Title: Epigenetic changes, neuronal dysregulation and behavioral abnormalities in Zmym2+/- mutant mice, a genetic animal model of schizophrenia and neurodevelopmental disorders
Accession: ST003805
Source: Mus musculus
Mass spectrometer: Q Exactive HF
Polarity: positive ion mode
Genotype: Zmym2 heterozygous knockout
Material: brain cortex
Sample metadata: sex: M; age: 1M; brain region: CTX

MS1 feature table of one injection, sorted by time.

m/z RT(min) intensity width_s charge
258.116 10.70 3.8e5 1 -
104.107 10.70 1.5e6 2 1
104.071 10.70 3.1e5 2 -
148.060 10.72 3.3e5 6 -
296.066 10.72 3.2e6 6 1
537.195 10.72 2.3e6 3 1
241.155 10.72 2.0e6 1 -
247.167 10.72 1.5e6 2 -
146.165 10.72 1.4e6 1 -
515.213 10.72 7.6e5 3 1
553.169 10.72 2.5e5 4 1
104.107 10.73 1.6e6 2 -
125.987 10.73 1.4e6 2 -
114.066 10.73 5.2e5 3 -
158.027 10.73 4.9e5 21 -
141.000 10.73 2.5e5 8 -
74.096 10.73 1.0e6 2 -
118.086 10.74 1.1e6 3 -
123.056 10.74 2.5e5 7 -
167.013 10.74 8.9e5 2 -
104.071 10.75 3.6e5 32 -
216.085 10.75 4.8e5 33 -
125.987 10.76 1.4e6 2 -
100.076 10.76 2.1e6 4 -
247.167 10.76 1.5e6 4 -
167.013 10.76 9.2e5 2 -
241.130 10.76 3.9e5 7 1
241.155 10.77 2.0e6 4 -
118.087 10.77 1.0e6 4 -
161.129 10.77 9.3e5 2 -
114.066 10.77 4.9e5 6 -
146.165 10.78 1.8e6 2 -
74.096 10.78 1.1e6 5 -
175.119 10.79 3.2e5 8 -
125.987 10.79 1.5e6 2 -
124.087 10.79 8.7e5 5 -
148.060 10.80 3.1e5 2 -
118.087 10.81 1.1e6 3 -
196.170 10.81 9.4e5 42 -
147.169 10.81 2.3e5 1 -
247.167 10.81 1.5e6 3 -
124.087 10.81 9.0e5 2 -
84.960 10.81 3.5e5 23 -
100.076 10.82 2.0e6 1 -
141.001 10.82 2.3e5 4 -
118.065 10.82 2.4e5 4 -
100.076 10.83 2.0e6 1 -
125.987 10.83 1.4e6 4 -
132.077 10.83 8.1e5 1 -
167.013 10.83 7.7e5 1 -
148.060 10.83 2.8e5 3 -
260.197 10.84 3.3e5 1 -
124.087 10.85 8.5e5 2 -
132.077 10.85 8.7e5 8 -
118.087 10.86 1.0e6 3 -
148.060 10.87 2.9e5 6 -
247.167 10.87 1.5e6 9 -
167.013 10.87 8.3e5 3 -
233.150 10.87 6.3e5 5 1
255.145 10.87 4.7e5 5 1
114.067 10.88 4.3e5 11 -
159.149 10.89 2.6e5 3 1
118.065 10.90 2.3e5 3 -
100.076 10.91 2.1e6 6 -
125.987 10.91 1.4e6 5 -
124.087 10.93 8.0e5 1 -
100.076 10.94 2.1e6 2 -
167.013 10.94 8.5e5 14 -
118.065 10.95 2.4e5 2 -
158.027 10.96 4.6e5 7 -
118.087 10.97 1.0e6 4 -
129.139 10.97 3.4e5 9 -
132.102 10.97 2.4e5 4 -
148.060 10.98 2.6e5 2 -
125.987 10.98 1.3e6 3 -
118.087 10.99 9.8e5 2 -
124.087 10.99 8.5e5 2 -
132.077 10.99 7.1e5 2 -
74.097 11.00 1.0e6 2 -
158.027 11.00 4.3e5 2 -
74.097 11.01 1.0e6 2 -
124.087 11.02 8.2e5 2 -
125.987 11.02 1.3e6 1 -
118.065 11.03 2.4e5 1 -
100.076 11.04 2.1e6 6 -
118.087 11.04 1.0e6 3 -
141.001 11.04 2.3e5 3 -
123.056 11.05 2.3e5 7 -
132.077 11.05 6.1e5 2 -
148.060 11.05 2.6e5 5 -
158.027 11.06 4.8e5 6 -
142.027 11.06 2.5e5 6 -
125.987 11.08 1.3e6 5 -
124.087 11.08 8.1e5 3 -
74.097 11.08 9.5e5 2 -
132.102 11.08 2.3e5 4 -
118.065 11.09 2.5e5 5 -
247.167 11.11 1.2e6 2 -
118.087 11.11 9.9e5 2 -
132.077 11.11 6.2e5 4 -
